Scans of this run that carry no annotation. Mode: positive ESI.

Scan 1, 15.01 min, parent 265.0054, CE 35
78.9280:59 94.8597:73 100.1128:101 107.0482:61 133.1189:113 149.1196:110 153.1608:83 183.1132:94 194.1511:128 209.0719:70 219.1914:100 221.1777:210 223.0224:128 224.0226:330 229.2123:79 233.1401:340 236.7883:202 241.9699:191 247.1420:999 249.0973:330 250.2841:125 255.1623:61

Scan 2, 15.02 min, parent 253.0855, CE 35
108.8756:91 129.0213:105 134.9400:49 137.0059:68 151.0842:522 154.8980:76 159.1593:49 174.9100:232 177.0023:126 182.1405:52 193.0768:68 197.1112:451 203.1449:53 207.2356:244 209.0878:82 211.0035:65 211.9646:662 225.2770:409 229.7863:113 235.0211:999 238.2823:260 238.9778:65

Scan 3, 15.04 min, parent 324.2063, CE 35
212.1486:26 268.1582:999

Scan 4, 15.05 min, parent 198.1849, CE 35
66.8917:129 68.9943:453 71.0595:139 72.0066:252 78.9819:250 81.0520:462 82.9826:999 86.0090:211 93.0046:330 95.0377:681 97.0491:737 100.0306:310 107.0388:448 109.0073:127 111.0789:343 114.0535:328 121.1036:406 125.1313:215 128.1276:260 157.0379:142 180.1165:301 181.1727:123

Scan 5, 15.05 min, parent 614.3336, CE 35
240.8210:153 313.8821:117 315.0049:79 517.9286:718 532.1108:221 554.8558:117 568.8832:187 570.0748:182 572.7510:378 575.8773:282 578.0213:352 595.3906:565 595.9993:306 596.7365:999 600.6773:523 605.4271:427

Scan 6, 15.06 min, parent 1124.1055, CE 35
878.8105:603 892.1029:429 991.8396:999 1107.2976:201

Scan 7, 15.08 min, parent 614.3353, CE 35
229.2807:56 533.5507:273 553.9892:56 554.6541:231 560.5988:217 567.5242:56 569.2085:180 572.6906:273 577.9677:138 595.8141:999 596.9664:517 600.2852:104

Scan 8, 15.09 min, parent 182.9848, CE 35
105.0277:12 141.8729:999 165.0983:19

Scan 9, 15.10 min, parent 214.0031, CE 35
68.9647:21 88.0450:57 127.0360:27 158.0452:161 169.1039:17 169.9105:34 171.0684:18 172.8486:999 181.9962:11 195.9043:525

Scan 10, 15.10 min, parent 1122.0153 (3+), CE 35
435.1797:14 469.1343:17 553.0817:14 666.1859:78 677.9498:59 746.3074:16 759.0110:16 766.1283:40 767.0012:28 778.2328:84 790.2493:43 799.0897:38 858.1761:56 876.2667:15 878.1238:269 879.0536:15 890.1272:378 891.0676:88 891.7292:55 970.1731:87 990.1790:999 991.3030:250

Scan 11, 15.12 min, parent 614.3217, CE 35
358.1465:686 367.2734:416 568.9606:216 569.6793:216 581.6511:777 583.8498:663 593.4794:706 596.0031:999 596.7375:191 597.4177:429 605.5866:204

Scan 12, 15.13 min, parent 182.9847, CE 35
141.8519:999 165.1015:17

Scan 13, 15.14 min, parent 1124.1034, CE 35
750.2365:330 779.1895:796 780.1918:403 991.5571:462 992.2522:999 1088.2089:462

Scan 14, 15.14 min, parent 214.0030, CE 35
126.8989:18 141.0699:11 143.0885:12 149.1335:18 157.9597:181 168.0873:15 169.8419:14 171.0588:23 172.8871:999 190.8148:23 196.0668:304 197.2287:15 198.1201:13 199.8643:12

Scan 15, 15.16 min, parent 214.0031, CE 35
68.9524:15 88.0248:30 108.9841:11 110.0036:17 126.9897:68 130.9844:15 143.1818:18 144.9699:17 157.9175:170 169.9830:13 171.1809:21 172.9835:999 182.0255:16 184.0318:14 185.0673:26 186.0371:10 191.1105:12 193.0715:21 195.9697:435 197.1806:47

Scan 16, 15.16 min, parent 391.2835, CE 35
140.1849:24 149.0542:999 150.0934:608 167.0107:158 167.7935:70 223.2164:25 261.3056:17 278.8654:348 280.2131:109 287.0916:16 329.2888:64 346.0897:35 347.8979:32 348.8275:25 351.1147:28 352.0885:50 356.8185:13 363.0240:44 374.1839:122 375.1210:80 375.8165:64 383.7827:66

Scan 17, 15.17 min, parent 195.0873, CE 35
89.0832:97 107.0339:19 110.0043:21 133.0768:70 135.1604:12 138.0098:999 139.0844:10 149.0304:16 151.0923:47 153.8725:28 162.9797:136 167.1841:15 176.9466:636 178.8856:20 179.9668:15 181.0184:43

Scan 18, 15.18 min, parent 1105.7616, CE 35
1062.9176:821 1064.0282:571 1078.6273:999

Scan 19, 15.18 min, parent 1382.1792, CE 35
1382.0916:999

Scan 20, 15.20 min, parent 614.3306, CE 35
283.2740:55 330.2775:117 488.8836:184 506.9194:198 569.2248:49 570.4723:174 577.7566:86 583.1385:128 595.8862:999 596.5291:85

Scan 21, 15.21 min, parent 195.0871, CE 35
88.9062:127 96.9960:10 107.0080:21 109.9164:52 121.0923:11 133.0360:181 137.9936:999 151.0143:45 154.0062:30 162.9819:157 167.1242:31 177.0564:810 179.0096:36 180.0544:26 180.9858:19

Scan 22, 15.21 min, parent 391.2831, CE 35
148.9440:999 150.0175:434 167.0419:245 167.9760:141 194.0605:32 236.8318:65 263.1354:41 279.3132:218 280.0563:290 287.2617:103 292.1039:55 302.7719:32 313.0851:105 348.3345:58 349.1169:228 350.7250:55 359.8544:36 362.8202:46 364.8698:53 373.8279:398 376.9572:46 383.3652:70

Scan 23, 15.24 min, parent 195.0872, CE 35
89.0307:117 97.0320:11 110.1140:16 133.0693:93 135.0897:24 137.9683:999 139.1519:19 149.0686:17 151.0335:83 154.0126:52 163.0632:152 167.1564:20 176.9773:846 180.1999:28 181.0370:33

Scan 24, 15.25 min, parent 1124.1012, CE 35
768.1575:605 780.0088:164 879.9685:901 892.0845:292 992.3175:863 1104.1642:999

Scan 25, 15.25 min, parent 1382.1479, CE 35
1363.7195:999 1365.3220:233

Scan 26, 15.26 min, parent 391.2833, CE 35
149.0129:999 150.0823:766 249.2335:46 260.8382:26 279.8423:214 302.8751:84 305.9232:40 333.0720:29 346.0283:33 350.9518:359 352.0128:29 352.8601:50 356.2107:30 360.2343:28 361.1876:34 363.6795:44 365.0948:23 369.7953:65 370.4116:53 373.8758:282 375.1599:127 380.9211:39

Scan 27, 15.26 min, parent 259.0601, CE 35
94.9217:31 154.1567:30 170.9938:52 173.9713:49 175.1663:49 183.2178:20 183.9001:39 184.9270:121 197.0899:26 203.1185:22 213.2485:22 214.9732:30 217.8909:999 218.8020:29 223.1072:55 226.8266:140 237.9257:31 240.9552:509 242.0677:19 244.7406:42 249.1454:27 249.8603:24

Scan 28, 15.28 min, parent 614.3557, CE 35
498.9841:254 539.7465:388 543.0881:255 567.8301:216 572.6087:443 578.7966:245 579.4307:434 583.9373:202 589.9160:182 593.5607:140 595.8452:999 596.8956:595

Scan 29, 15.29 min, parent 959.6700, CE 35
936.3445:999 941.2549:539 944.7303:283

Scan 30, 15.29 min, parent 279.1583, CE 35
93.0739:16 141.1606:11 149.0976:266 152.9893:16 163.1101:29 167.0296:248 183.1536:15 201.0817:13 204.8007:999 206.8850:19 221.2298:11 233.0443:16 235.1136:21 235.9720:32 240.9876:21 243.2917:22 246.8839:34 249.1348:29 251.0111:57 261.0004:329 262.0633:18 263.7711:44

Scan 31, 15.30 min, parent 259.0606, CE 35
109.0538:20 129.1647:16 136.0061:12 172.1466:14 173.9108:61 175.0598:135 184.8364:124 197.2379:16 198.0214:47 199.0603:23 201.0239:31 203.0935:65 214.8772:28 218.0165:999 227.0937:117 229.2790:70 231.0474:60 232.2121:54 236.2989:13 238.1954:32 240.9975:615 244.9310:89

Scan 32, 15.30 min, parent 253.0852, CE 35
95.1221:134 99.0161:145 150.9978:802 166.9561:124 174.9917:247 176.9748:176 179.1170:112 197.0549:171 207.2600:78 209.0244:221 211.0191:111 211.9889:222 220.8937:88 223.2846:140 225.1475:531 228.7969:87 233.0291:71 234.9254:999 235.8916:136 236.9991:128 238.0154:129 244.0805:69

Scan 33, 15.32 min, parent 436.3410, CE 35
149.0677:33 279.1832:19 368.2130:12 376.8392:11 391.0132:999 392.6608:33 394.0163:12 394.8850:52 395.9464:22 418.0149:72

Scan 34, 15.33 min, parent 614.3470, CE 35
199.0801:70 224.8286:102 252.8525:70 348.7892:356 422.3272:49 423.0658:61 501.1299:120 554.9904:178 556.7432:408 567.4341:112 571.8671:74 572.6594:213 579.2101:182 582.2285:102 591.6444:111 595.6752:999 596.9095:673 599.4861:43

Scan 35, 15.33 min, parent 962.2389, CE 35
727.5585:140 834.6248:625 853.0218:229 906.5246:289 937.0837:128 939.8918:260 943.6105:489 944.6462:999

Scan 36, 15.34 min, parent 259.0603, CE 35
129.1337:53 135.0436:24 145.0918:68 146.9982:28 158.1598:27 175.0158:160 177.1719:23 180.8122:33 184.9988:65 187.1681:38 191.0607:31 197.0839:22 203.0688:63 214.9579:33 217.9905:999 226.9418:161 229.1662:65 230.0029:44 231.0612:31 241.1234:581 242.1968:120 243.0783:45

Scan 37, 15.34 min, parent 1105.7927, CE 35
1033.2867:850 1065.1860:999 1079.4305:301

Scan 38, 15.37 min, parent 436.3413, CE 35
148.9456:34 167.1248:15 260.1975:38 277.9864:18 284.3286:41 324.1256:15 347.8096:13 362.9883:24 374.9169:15 376.7376:19 383.6833:12 391.0028:999 391.7660:13 394.8993:61 403.2601:18

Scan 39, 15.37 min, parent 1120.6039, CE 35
677.9030:143 703.4481:86 878.2212:745 890.0763:566 908.3157:330 966.6461:361 990.2035:739 1065.2163:410 1075.6168:302 1113.9355:999 1120.5991:159

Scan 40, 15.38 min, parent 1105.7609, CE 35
1079.1736:388 1087.6527:999 1088.5529:213

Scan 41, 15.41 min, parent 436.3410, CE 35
149.0913:38 260.8111:24 378.7237:11 380.0558:13 391.0006:999 394.8694:59 408.9268:13 411.1102:22 417.8391:72 419.1613:107

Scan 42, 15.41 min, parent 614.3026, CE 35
415.2932:114 437.2421:298 501.9373:195 545.8383:169 551.6030:243 567.1987:395 577.7812:280 591.0545:305 595.9583:999 596.7859:291

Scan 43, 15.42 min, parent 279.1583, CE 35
115.8577:17 148.9610:393 153.0738:36 166.9724:483 173.1049:22 201.1919:56 205.0464:999 207.1387:31 223.1834:29 233.1007:18 235.1679:87 236.1611:41 237.8246:821 242.1810:27 243.2753:26 246.9275:65 249.0060:28 250.9596:77 255.0959:25 255.7223:54 260.9806:504 262.7224:22

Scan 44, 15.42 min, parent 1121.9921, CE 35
322.1096:27 411.9221:21 546.1171:19 554.1320:26 566.0637:19 666.2440:32 678.3867:22 728.3789:25 746.3436:30 755.9380:33 759.2141:22 766.1402:121 767.0046:18 777.9313:103 779.2690:48 790.1407:65 878.1256:274 879.2545:30 890.2211:282 990.2076:999 991.1415:148 1105.1760:20

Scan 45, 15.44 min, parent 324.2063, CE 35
212.1206:33 268.1678:999

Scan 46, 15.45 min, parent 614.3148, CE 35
313.1518:999 522.2982:619 567.7748:630 570.2320:125 573.1537:877 595.4769:194 596.0925:455 597.5833:701 599.4847:138

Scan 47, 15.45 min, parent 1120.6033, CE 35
576.1536:540 746.0618:119 878.0455:278 990.3051:999 1102.2346:822

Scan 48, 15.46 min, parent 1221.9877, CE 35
430.7994:28 645.9763:22 666.9829:45 766.1183:31 767.3405:29 778.1711:91 779.1889:55 846.2632:35 866.2294:23 867.0746:24 878.1802:233 879.2344:28 890.1104:188 978.0331:264 978.7798:31 989.2222:32 990.1003:526 991.0527:33 1070.4249:27 1090.1370:999 1091.1687:137 1202.0212:24

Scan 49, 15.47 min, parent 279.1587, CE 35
97.0274:36 149.0711:438 166.9204:224 201.1103:64 203.2257:39 205.0204:999 207.2084:19 219.1232:31 220.9258:60 223.0718:90 232.9930:28 235.1401:19 235.9097:33 237.8020:659 243.2819:35 251.1519:38 254.8662:21 258.0794:52 260.9921:392 263.2356:42 264.1204:20 275.0439:25

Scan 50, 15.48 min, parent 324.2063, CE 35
212.0715:28 268.1522:999

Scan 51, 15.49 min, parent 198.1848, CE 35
67.0717:143 68.9800:484 72.0453:193 79.0558:173 81.0010:409 83.0116:999 92.9663:473 95.0542:409 96.9892:785 100.0145:342 106.9657:551 109.0502:174 111.0356:420 114.0732:252 120.9794:474 125.0886:194 128.1246:273 139.0847:121 156.0879:142 157.0257:122 163.1667:180 180.0850:337

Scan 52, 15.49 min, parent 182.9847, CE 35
105.0981:12 141.8700:999 165.0429:19

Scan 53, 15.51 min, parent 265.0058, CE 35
96.9856:32 121.0020:27 125.1445:56 132.8864:35 148.9869:87 172.9784:56 181.1301:39 184.9774:31 194.0631:62 209.1873:110 220.9456:151 221.9817:28 223.1165:108 223.9789:90 233.0024:54 233.8253:29 235.2467:58 239.0589:34 247.1062:999 248.0833:38 249.0698:183 250.2449:32

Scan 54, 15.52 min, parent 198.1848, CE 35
67.0489:177 68.9865:325 70.9779:185 72.0179:174 78.9753:206 81.0534:493 83.0056:914 86.0064:254 92.9859:393 94.9790:476 97.0101:999 100.0497:322 107.0614:471 111.0631:378 114.1001:212 120.9971:439 125.1480:175 128.1311:251 142.1454:129 156.1890:246 163.1936:119 179.9734:547

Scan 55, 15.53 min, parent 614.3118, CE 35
463.3193:103 520.9766:509 531.9948:103 571.1697:96 585.4528:603 593.9828:78 594.8688:312 595.8757:148 596.6970:999 607.6470:744

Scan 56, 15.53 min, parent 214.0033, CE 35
68.9281:22 88.0655:24 127.0495:48 141.1522:16 158.0206:97 169.8084:10 171.1411:34 172.9711:999 179.2015:27 182.0070:12 191.0033:31 195.9828:280 201.7717:30

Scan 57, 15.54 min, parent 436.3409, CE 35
156.8759:21 281.2249:24 310.9995:40 325.2686:52 339.1258:16 379.3755:46 390.9945:395 392.0100:999 395.9850:136 396.9489:22 409.1469:22 413.8132:70 416.9315:24 418.5080:25 419.1275:149 432.3287:41

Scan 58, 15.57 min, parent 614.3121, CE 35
367.3434:596 373.8207:120 438.4772:95 467.2447:105 478.3146:254 518.1646:175 528.9611:110 541.6506:178 569.1606:50 571.5345:351 577.8799:999 581.8292:84 583.6975:212 593.3913:246 595.8472:407 597.3337:105 598.1953:234 606.0157:259

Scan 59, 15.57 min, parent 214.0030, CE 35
69.0058:29 126.9974:65 127.9212:14 140.8337:11 158.0204:84 168.0126:11 170.1664:19 171.1497:28 172.9198:999 183.9949:18 185.1300:14 191.1867:10 195.2086:25 196.1150:240

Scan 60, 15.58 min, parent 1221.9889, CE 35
442.8670:13 634.2386:14 654.0671:16 655.2117:12 665.9188:50 667.0372:38 678.0654:12 746.1115:33 757.8275:34 766.2083:49 778.1097:96 865.9165:19 878.0890:202 879.2032:65 890.1935:147 958.1866:17 970.5297:17 978.0988:99 979.0278:92 990.2517:630 1090.2015:999 1091.1401:43

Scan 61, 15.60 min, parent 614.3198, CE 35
357.1039:142 439.9968:126 558.0320:241 569.1078:93 572.8151:168 578.9964:113 584.0086:55 595.9766:999 596.9163:299

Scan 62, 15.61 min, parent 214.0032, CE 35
69.0878:11 109.0470:12 127.1520:48 158.0199:175 171.1272:32 172.9717:999 186.1848:17 190.8917:34 195.9092:287 197.1479:26 199.1738:11

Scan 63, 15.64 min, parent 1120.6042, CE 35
614.8032:175 789.9071:66 878.0417:999 889.9380:198 989.9187:179 1102.9286:93

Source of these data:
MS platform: LTQ-FT (Thermo Fisher Scientific)
Sample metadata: blank injection
Data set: LC-MS analysis of parsley
